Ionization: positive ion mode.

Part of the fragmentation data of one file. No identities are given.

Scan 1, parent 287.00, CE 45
- large (> 25 %): 245.866	263.876
- medium (5–25 %): 269.151	244.156	245.151	243.135	204.125	178.109
- small (≤ 5 %): 177.114	177.068	224.966	228.125	259.166

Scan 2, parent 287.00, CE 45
- large (> 25 %): 245.866	263.876
- medium (5–25 %): 224.966	278.945	177.068	245.151	266.117	244.156	269.151	222.969	227.219
- small (≤ 5 %): 204.125	243.135	246.862	255.211	259.167

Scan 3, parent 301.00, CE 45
- large (> 25 %): 286.048

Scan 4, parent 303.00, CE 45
- large (> 25 %): 274.047
- medium (5–25 %): 153.018	275.051	285.040	273.040	284.032	246.053

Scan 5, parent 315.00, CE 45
- large (> 25 %): 300.062	299.055
- medium (5–25 %): 271.060	301.066

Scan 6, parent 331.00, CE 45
- large (> 25 %): 316.058

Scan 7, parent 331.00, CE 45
- large (> 25 %): 205.016

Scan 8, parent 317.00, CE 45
- large (> 25 %): 252.084
- medium (5–25 %): 136.062	253.088	270.988	258.041	298.074	238.980	284.056

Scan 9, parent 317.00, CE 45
- large (> 25 %): 167.034	177.055
- medium (5–25 %): 275.091	145.028	299.091

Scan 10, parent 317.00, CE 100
- large (> 25 %): 124.015	89.038	96.020
- medium (5–25 %): 152.010	167.034	170.021	117.033	68.997	78.046	134.036	81.033	111.008
- small (≤ 5 %): 111.044

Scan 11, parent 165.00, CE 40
- large (> 25 %): 147.044	123.044
- medium (5–25 %): 121.065

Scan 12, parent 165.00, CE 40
- large (> 25 %): 122.964	113.964	124.087	148.087	122.071	138.103
- medium (5–25 %): 123.092	125.095	83.060	123.066	98.071	109.076	123.968	97.076	111.079	136.087	137.082	111.092	147.092	123.075
- small (≤ 5 %): 147.067	121.076	138.066	112.087	114.967	124.051

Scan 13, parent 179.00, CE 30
- large (> 25 %): 147.044	137.060

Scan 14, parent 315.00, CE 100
- large (> 25 %): 136.062	119.035	137.046
- medium (5–25 %): 97.028	148.062	109.051	92.024
- small (≤ 5 %): 108.043	94.040

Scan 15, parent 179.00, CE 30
- large (> 25 %): 137.082	136.087	138.103
- medium (5–25 %): 162.103	161.082	151.098	137.107	137.964	110.071	112.087	152.118	137.975	111.092	138.066	97.076
- small (≤ 5 %): 122.071	152.082	139.110	95.060	119.085

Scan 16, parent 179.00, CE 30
- large (> 25 %): 138.998	148.003	139.996	134.956
- medium (5–25 %): 138.000	149.001	147.005

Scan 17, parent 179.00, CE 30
- large (> 25 %): 147.044	137.060
- medium (5–25 %): 119.086	161.096	121.065

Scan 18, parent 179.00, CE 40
- large (> 25 %): 138.998	148.003	139.996	134.956
- medium (5–25 %): 138.000	149.001	147.005

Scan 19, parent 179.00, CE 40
- large (> 25 %): 147.044	137.060

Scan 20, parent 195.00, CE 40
- large (> 25 %): 177.055

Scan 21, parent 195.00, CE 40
- large (> 25 %): 177.055

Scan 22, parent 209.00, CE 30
- large (> 25 %): 167.070

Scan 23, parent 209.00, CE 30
- large (> 25 %): 177.055

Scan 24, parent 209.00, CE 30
- large (> 25 %): 167.987	191.143	173.133	191.130	166.109
- medium (5–25 %): 150.103	164.082	149.133	163.148	95.086	163.098	165.114	167.129	167.093	181.145	191.093	166.134	185.997	107.086	138.103	166.123	81.070	147.117	181.109	131.086	111.092	112.087	166.098	137.082	126.960	192.147	133.101	149.082	153.114	109.101	114.103

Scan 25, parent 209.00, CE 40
- large (> 25 %): 167.070

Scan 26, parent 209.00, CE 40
- large (> 25 %): 177.055

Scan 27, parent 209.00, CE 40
- large (> 25 %): 167.987
- medium (5–25 %): 191.129	150.103	164.082	166.109	163.098	167.093	166.134	167.129	165.114	138.103	181.109	188.119	191.093	189.040	181.145	185.997	111.092	112.087	192.150	98.071	166.098	198.045	149.082	153.114	137.082	164.118
- small (≤ 5 %): 110.071	114.103	192.113	126.960	190.109	192.125	124.087	151.098	153.091

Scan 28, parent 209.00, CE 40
- large (> 25 %): 167.987	191.143	173.133	191.130
- medium (5–25 %): 166.109	150.103	163.148	164.082	95.086	149.133	163.098	165.114	167.129	167.093	181.145	166.134	181.109	191.093	185.997	81.070	107.086	131.086	111.092	138.103	166.123	147.117	112.087	166.098	137.082	149.082	153.091	98.071	124.087	151.098	153.114	192.148

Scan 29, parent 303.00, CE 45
- large (> 25 %): 274.048
- medium (5–25 %): 153.019	275.051	285.040	273.040	246.053	284.032

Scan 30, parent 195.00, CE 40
- large (> 25 %): 177.055

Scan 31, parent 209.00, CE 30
- large (> 25 %): 191.071

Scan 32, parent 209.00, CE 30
- large (> 25 %): 177.055

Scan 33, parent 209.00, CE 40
- large (> 25 %): 191.070

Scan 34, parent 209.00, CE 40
- large (> 25 %): 177.055

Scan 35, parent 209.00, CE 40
- large (> 25 %): 191.143	173.133	167.986
- medium (5–25 %): 149.133	191.130	163.148	95.085	166.109	150.103	163.098	164.082	107.085	166.123	165.114	167.093	81.070	131.086	147.117	167.129	191.093	166.134	181.145	181.108	133.101	138.103	185.997	111.092	153.091	93.070	192.146	137.082	109.101	112.087
- small (≤ 5 %): 149.082	126.960	124.087

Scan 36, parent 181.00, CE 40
- large (> 25 %): 139.963	139.098
- medium (5–25 %): 164.118	138.103	163.098	140.118	95.973	112.087
- small (≤ 5 %): 153.114	137.082	123.092

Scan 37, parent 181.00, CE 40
- large (> 25 %): 152.023	161.029	145.015
- medium (5–25 %): 154.021

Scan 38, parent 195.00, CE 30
- large (> 25 %): 177.055

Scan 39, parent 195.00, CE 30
- large (> 25 %): 177.055

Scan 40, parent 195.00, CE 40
- large (> 25 %): 177.055
